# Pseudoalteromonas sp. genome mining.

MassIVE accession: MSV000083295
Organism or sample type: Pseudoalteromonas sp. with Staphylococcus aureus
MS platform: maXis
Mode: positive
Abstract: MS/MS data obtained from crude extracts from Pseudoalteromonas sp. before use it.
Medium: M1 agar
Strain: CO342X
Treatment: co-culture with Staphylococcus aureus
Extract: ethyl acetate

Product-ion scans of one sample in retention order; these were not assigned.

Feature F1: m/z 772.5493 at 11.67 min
| m/z | intensity |
| ---: | ---: |
| 99.077 | 137 |
| 102.067 | 83 |
| 109.072 | 60 |
| 115.072 | 137 |
| 116.082 | 74 |
| 117.089 | 200 |
| 124.081 | 100 |
| 146.090 | 170 |
| 157.120 | 999 |
| 158.123 | 59 |
| 168.107 | 103 |
| 177.114 | 59 |
| 190.117 | 149 |
| 197.079 | 64 |
| 215.161 | 265 |
| 217.158 | 59 |
| 233.171 | 124 |
| 273.205 | 99 |
| 274.207 | 99 |
| 285.007 | 59 |
| 291.214 | 69 |
| 313.199 | 66 |
| 389.246 | 66 |
| 447.291 | 74 |
| 505.337 | 110 |
| 517.259 | 84 |
| 525.354 | 61 |
| 563.378 | 60 |

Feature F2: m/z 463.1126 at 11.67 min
| m/z | intensity |
| ---: | ---: |
| 107.043 | 91 |
| 111.045 | 81 |
| 167.051 | 166 |
| 193.016 | 103 |
| 194.120 | 81 |
| 207.031 | 721 |
| 209.008 | 115 |
| 209.126 | 102 |
| 211.029 | 164 |
| 212.028 | 90 |
| 223.062 | 846 |
| 225.040 | 740 |
| 226.041 | 349 |
| 226.151 | 109 |
| 227.020 | 257 |
| 266.995 | 135 |
| 280.150 | 92 |
| 281.051 | 579 |
| 282.050 | 233 |
| 283.045 | 197 |
| 285.005 | 260 |
| 299.061 | 999 |
| 300.064 | 472 |
| 306.039 | 82 |
| 355.068 | 155 |
| 356.064 | 110 |
| 359.029 | 95 |
| 445.362 | 83 |

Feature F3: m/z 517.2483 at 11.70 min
| m/z | intensity |
| ---: | ---: |
| 136.061 | 75 |
| 205.053 | 28 |
| 206.041 | 58 |
| 231.033 | 43 |
| 293.187 | 49 |
| 294.184 | 20 |
| 445.282 | 45 |
| 455.267 | 51 |
| 456.259 | 25 |
| 457.247 | 27 |
| 471.262 | 93 |
| 473.276 | 238 |
| 474.281 | 92 |
| 475.275 | 29 |
| 481.247 | 53 |
| 482.242 | 26 |
| 499.197 | 22 |
| 499.255 | 999 |
| 500.257 | 358 |
| 501.262 | 41 |

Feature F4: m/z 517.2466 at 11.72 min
| m/z | intensity |
| ---: | ---: |
| 136.059 | 68 |
| 137.068 | 21 |
| 150.073 | 32 |
| 205.056 | 21 |
| 206.040 | 113 |
| 231.031 | 47 |
| 293.198 | 21 |
| 299.099 | 26 |
| 445.288 | 28 |
| 455.263 | 47 |
| 471.264 | 81 |
| 472.263 | 39 |
| 473.275 | 275 |
| 474.280 | 78 |
| 475.272 | 23 |
| 481.249 | 95 |
| 482.241 | 24 |
| 499.256 | 999 |
| 500.259 | 372 |
| 501.268 | 40 |
| 515.357 | 22 |

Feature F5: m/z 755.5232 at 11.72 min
| m/z | intensity |
| ---: | ---: |
| 115.074 | 256 |
| 117.089 | 131 |
| 157.120 | 999 |
| 168.103 | 198 |
| 171.106 | 136 |
| 175.114 | 117 |
| 197.077 | 173 |
| 208.114 | 124 |
| 215.163 | 134 |
| 351.221 | 139 |
| 438.291 | 159 |
| 447.290 | 118 |
| 473.297 | 127 |
| 499.258 | 121 |
| 505.322 | 198 |
| 517.261 | 146 |
| 522.014 | 113 |
| 563.374 | 138 |
| 564.394 | 118 |
| 613.417 | 124 |
| 621.404 | 133 |
| 679.459 | 123 |
| 737.488 | 127 |
| 751.518 | 227 |
| 752.513 | 715 |
| 753.000 | 242 |
| 753.508 | 397 |
| 753.993 | 184 |

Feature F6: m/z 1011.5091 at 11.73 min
| m/z | intensity |
| ---: | ---: |
| 473.274 | 82 |
| 477.273 | 29 |
| 478.274 | 21 |
| 479.275 | 27 |
| 495.280 | 23 |
| 499.255 | 204 |
| 500.261 | 79 |
| 517.266 | 999 |
| 518.270 | 319 |
| 518.326 | 21 |
| 519.275 | 59 |

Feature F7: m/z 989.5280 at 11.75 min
| m/z | intensity |
| ---: | ---: |
| 139.085 | 39 |
| 165.063 | 20 |
| 183.077 | 43 |
| 184.078 | 20 |
| 229.156 | 56 |
| 230.164 | 21 |
| 275.104 | 22 |
| 279.172 | 35 |
| 293.190 | 28 |
| 295.203 | 22 |
| 321.186 | 31 |
| 431.264 | 31 |
| 449.283 | 22 |
| 459.263 | 139 |
| 460.268 | 46 |
| 477.273 | 999 |
| 478.276 | 274 |
| 479.284 | 62 |
| 495.284 | 349 |
| 496.286 | 111 |
| 517.263 | 41 |
| 987.607 | 48 |

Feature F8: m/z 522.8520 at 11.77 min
| m/z | intensity |
| ---: | ---: |
| 117.090 | 858 |
| 124.083 | 228 |
| 136.060 | 211 |
| 147.116 | 177 |
| 157.103 | 194 |
| 171.113 | 209 |
| 175.137 | 623 |
| 195.074 | 226 |
| 197.078 | 679 |
| 208.957 | 464 |
| 210.954 | 480 |
| 213.090 | 259 |
| 224.120 | 279 |
| 231.101 | 190 |
| 233.172 | 523 |
| 287.104 | 583 |
| 291.218 | 304 |
| 313.188 | 179 |
| 380.213 | 187 |
| 389.244 | 257 |
| 421.250 | 879 |
| 429.276 | 207 |
| 489.271 | 999 |
| 490.273 | 264 |
| 502.263 | 176 |
| 505.337 | 206 |
| 519.816 | 184 |
| 521.341 | 613 |

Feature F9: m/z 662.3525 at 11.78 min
| m/z | intensity |
| ---: | ---: |
| 122.065 | 35 |
| 133.084 | 45 |
| 146.092 | 68 |
| 151.078 | 41 |
| 169.087 | 30 |
| 177.112 | 51 |
| 197.079 | 38 |
| 242.104 | 31 |
| 296.152 | 40 |
| 321.227 | 33 |
| 322.156 | 35 |
| 343.217 | 31 |
| 390.346 | 690 |
| 391.347 | 163 |
| 416.325 | 43 |
| 447.284 | 54 |
| 490.282 | 40 |
| 496.310 | 34 |
| 503.306 | 29 |
| 526.361 | 999 |
| 527.370 | 394 |
| 528.363 | 67 |
| 540.254 | 35 |
| 547.195 | 30 |
| 552.341 | 38 |
| 554.363 | 38 |
| 659.267 | 41 |
| 659.366 | 29 |

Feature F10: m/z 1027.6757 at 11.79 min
| m/z | intensity |
| ---: | ---: |
| 102.066 | 76 |
| 117.089 | 227 |
| 133.086 | 84 |
| 168.100 | 98 |
| 175.129 | 340 |
| 191.128 | 76 |
| 233.179 | 209 |
| 291.210 | 96 |
| 313.203 | 99 |
| 389.240 | 79 |
| 473.280 | 126 |
| 477.276 | 84 |
| 489.263 | 85 |
| 499.265 | 237 |
| 517.267 | 999 |
| 518.266 | 282 |
| 533.267 | 192 |
| 534.268 | 162 |
| 535.302 | 107 |
| 539.247 | 238 |
| 583.900 | 77 |
| 599.333 | 85 |
| 617.332 | 93 |
| 625.013 | 105 |
| 679.454 | 97 |
| 1023.765 | 214 |
| 1024.740 | 170 |
| 1025.699 | 326 |

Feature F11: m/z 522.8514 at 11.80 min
| m/z | intensity |
| ---: | ---: |
| 117.088 | 197 |
| 133.088 | 175 |
| 136.060 | 604 |
| 137.060 | 461 |
| 139.057 | 180 |
| 147.113 | 160 |
| 175.132 | 591 |
| 182.043 | 211 |
| 195.074 | 272 |
| 197.077 | 367 |
| 198.085 | 181 |
| 208.955 | 634 |
| 210.957 | 378 |
| 233.170 | 211 |
| 281.046 | 162 |
| 291.221 | 409 |
| 313.193 | 202 |
| 367.265 | 165 |
| 421.251 | 398 |
| 463.293 | 446 |
| 464.300 | 165 |
| 487.328 | 165 |
| 489.278 | 999 |
| 490.280 | 233 |
| 520.297 | 166 |
| 520.334 | 202 |
| 521.295 | 238 |
| 521.344 | 854 |

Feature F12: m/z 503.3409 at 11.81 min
| m/z | intensity |
| ---: | ---: |
| 117.089 | 36 |
| 136.059 | 26 |
| 163.071 | 180 |
| 164.069 | 26 |
| 177.086 | 999 |
| 178.089 | 88 |
| 193.120 | 73 |
| 207.096 | 282 |
| 208.098 | 35 |
| 223.130 | 29 |
| 239.123 | 169 |
| 249.140 | 36 |
| 253.138 | 199 |
| 281.167 | 91 |
| 295.187 | 363 |
| 296.190 | 93 |
| 323.215 | 66 |
| 325.197 | 24 |
| 337.232 | 98 |
| 338.236 | 30 |
| 357.226 | 182 |
| 358.225 | 48 |
| 367.244 | 80 |
| 368.250 | 37 |
| 399.269 | 35 |
| 425.075 | 30 |
| 461.284 | 53 |
| 501.279 | 30 |
